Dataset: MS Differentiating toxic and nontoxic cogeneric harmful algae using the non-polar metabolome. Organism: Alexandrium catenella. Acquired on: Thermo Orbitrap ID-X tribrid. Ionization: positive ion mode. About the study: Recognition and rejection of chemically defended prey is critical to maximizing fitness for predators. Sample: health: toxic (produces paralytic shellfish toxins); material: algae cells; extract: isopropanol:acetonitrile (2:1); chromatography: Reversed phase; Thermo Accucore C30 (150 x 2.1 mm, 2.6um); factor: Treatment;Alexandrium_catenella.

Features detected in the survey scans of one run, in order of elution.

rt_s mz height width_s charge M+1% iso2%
329 1356.034 1.7e6 4 1 84 43
329 1042.792 6.5e5 4 1 67 21
329 976.702 4.3e5 4 - - -
329 539.587 8.7e5 6 1 30 -
329 705.486 7.4e5 5 1 45 15
330 1082.802 9.7e5 5 1 73 28
330 553.603 4.1e5 7 1 43 -
330 810.603 2.4e6 4 1 55 15
330 918.682 1.1e6 7 1 60 -
330 889.511 1.0e6 4 1 73 -
330 1012.724 8.0e5 4 1 89 27
330 1096.817 6.4e5 6 1 73 27
330 946.713 5.5e5 6 1 93 25
330 1040.755 5.3e5 5 1 68 32
330 1281.961 4.6e5 4 1 99 51
331 923.637 4.6e5 6 1 66 28
331 638.514 2.6e6 4 1 45 10
331 615.438 2.3e6 5 1 43 9
331 478.389 1.9e6 18 1 28 6
331 910.677 1.1e6 6 1 53 24
331 815.559 4.9e5 4 1 57 -
331 197.081 3.8e5 4 - - -
332 478.498 7.7e5 5 - - -
332 980.755 1.4e6 5 1 70 25
332 994.771 9.2e5 6 1 68 23
332 938.708 8.9e5 5 1 72 17
333 915.632 3.9e5 5 1 58 21
335 768.578 3.8e5 4 1 57 15
336 413.266 8.9e5 12 1 30 -
337 436.342 1.6e6 25 1 29 3
337 1103.940 4.7e5 3 1 72 24
337 563.465 9.0e5 6 1 43 9
337 948.729 6.7e5 5 1 60 21
337 416.373 5.7e5 16 - - -
339 1129.956 1.3e6 4 1 77 33
339 808.608 4.1e5 9 1 49 -
339 930.679 8.4e5 5 1 64 22
339 871.786 7.3e5 6 1 67 26
339 503.491 6.5e5 7 1 37 -
340 1069.982 6.5e5 6 1 90 31
